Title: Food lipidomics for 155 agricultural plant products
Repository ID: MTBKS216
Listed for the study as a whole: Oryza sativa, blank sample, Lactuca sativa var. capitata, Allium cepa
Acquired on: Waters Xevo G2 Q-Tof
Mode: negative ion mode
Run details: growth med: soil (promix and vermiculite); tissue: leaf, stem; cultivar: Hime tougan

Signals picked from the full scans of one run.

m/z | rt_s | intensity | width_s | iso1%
195.810 | 728 | 4.7e2 | 7 | -
219.847 | 728 | 4.2e2 | 3 | -
694.459 | 728 | 2.6e2 | 1 | -
106.032 | 729 | 2.2e2 | 3 | -
951.510 | 729 | 3.8e2 | 2 | -
204.928 | 729 | 2.2e2 | 2 | -
122.031 | 729 | 2.1e2 | 2 | -
106.043 | 729 | 1.9e2 | 3 | -
197.804 | 730 | 6.7e2 | 5 | -
100.935 | 730 | 5.8e2 | 2 | -
672.460 | 730 | 2.3e2 | 2 | -
182.837 | 730 | 2.8e2 | 2 | -
159.892 | 730 | 2.0e2 | 2 | -
697.475 | 730 | 2.4e2 | 3 | -
696.479 | 730 | 2.3e2 | 1 | -
257.818 | 731 | 3.3e2 | 3 | -
672.475 | 731 | 2.9e2 | 2 | -
954.528 | 732 | 6.1e2 | 3 | -
146.964 | 732 | 5.7e2 | 5 | -
144.881 | 732 | 3.0e2 | 2 | -
219.841 | 732 | 2.7e2 | 2 | -
734.460 | 732 | 2.4e2 | 2 | -
127.051 | 732 | 2.1e2 | 3 | -
693.452 | 732 | 6.7e2 | 7 | -
197.808 | 732 | 6.5e2 | 9 | -
322.714 | 732 | 3.9e2 | 5 | -
146.967 | 732 | 2.4e2 | 3 | -
754.434 | 732 | 2.1e2 | 1 | -
195.807 | 733 | 5.1e2 | 2 | -
732.441 | 733 | 2.4e2 | 1 | 65
299.199 | 734 | 7.2e2 | 5 | -
106.039 | 734 | 3.0e2 | 2 | -
732.449 | 734 | 2.6e2 | 2 | -
139.004 | 735 | 3.3e2 | 2 | -
134.036 | 735 | 2.2e2 | 2 | -
695.462 | 735 | 5.4e2 | 4 | -
670.449 | 735 | 3.7e2 | 2 | -
182.840 | 735 | 2.0e2 | 3 | -
669.459 | 735 | 6.9e2 | 3 | -
696.469 | 736 | 2.5e2 | 5 | -
121.043 | 737 | 3.4e2 | 2 | -
699.492 | 737 | 3.3e2 | 4 | -
938.545 | 737 | 2.6e2 | 3 | -
324.705 | 737 | 2.0e2 | 2 | -
219.844 | 737 | 3.4e2 | 4 | -
670.464 | 738 | 3.6e2 | 3 | -
322.715 | 738 | 3.5e2 | 6 | -
695.471 | 738 | 4.4e2 | 3 | -
127.056 | 738 | 3.2e2 | 2 | -
734.474 | 738 | 3.1e2 | 2 | -
778.424 | 738 | 1.9e2 | 4 | -
197.810 | 739 | 6.4e2 | 4 | -
951.528 | 739 | 2.7e2 | 1 | -
756.441 | 739 | 4.1e2 | 5 | -
137.004 | 739 | 2.1e2 | 2 | -
199.805 | 740 | 3.6e2 | 4 | -
138.022 | 740 | 2.4e2 | 2 | -
148.054 | 740 | 2.2e2 | 6 | -
134.891 | 740 | 2.3e2 | 2 | -
696.450 | 740 | 2.2e2 | 2 | -
231.932 | 740 | 2.2e2 | 2 | -
939.536 | 740 | 1.9e2 | 5 | -
691.437 | 741 | 3.1e2 | 5 | -
243.900 | 741 | 3.0e2 | 3 | -
732.444 | 741 | 2.9e2 | 4 | -
938.532 | 741 | 6.3e2 | 2 | -
697.484 | 741 | 3.4e2 | 2 | -
937.529 | 741 | 6.5e2 | 2 | -
299.204 | 741 | 6.2e2 | 2 | -
127.052 | 741 | 2.4e2 | 2 | -
670.442 | 742 | 3.2e2 | 2 | -
695.474 | 742 | 5.0e2 | 2 | -
219.849 | 742 | 3.2e2 | 2 | -
161.890 | 742 | 2.1e2 | 4 | -
159.978 | 743 | 2.7e2 | 3 | -
754.435 | 743 | 2.1e2 | 1 | -
195.811 | 743 | 5.4e2 | 3 | -
695.464 | 744 | 5.0e2 | 6 | -
134.036 | 744 | 2.6e2 | 3 | -
671.466 | 744 | 7.0e2 | 4 | -
144.883 | 744 | 3.7e2 | 3 | -
694.463 | 744 | 2.9e2 | 1 | -
142.883 | 744 | 2.9e2 | 4 | -
219.844 | 744 | 2.6e2 | 2 | -
136.052 | 744 | 2.6e2 | 2 | -
146.879 | 744 | 2.0e2 | 4 | -
146.966 | 745 | 4.1e2 | 5 | -
670.472 | 745 | 3.6e2 | 2 | -
112.999 | 745 | 2.4e2 | 2 | -
197.811 | 745 | 5.9e2 | 2 | -
756.444 | 745 | 2.2e2 | 2 | -
106.041 | 745 | 2.0e2 | 4 | -
727.413 | 745 | 2.5e2 | 2 | -
754.422 | 745 | 2.4e2 | 2 | -
694.455 | 746 | 3.6e2 | 2 | -
157.934 | 746 | 3.3e2 | 2 | -
697.493 | 747 | 2.7e2 | 1 | -
937.550 | 747 | 2.5e2 | 2 | -
201.954 | 747 | 2.4e2 | 1 | -
219.845 | 747 | 4.3e2 | 2 | -
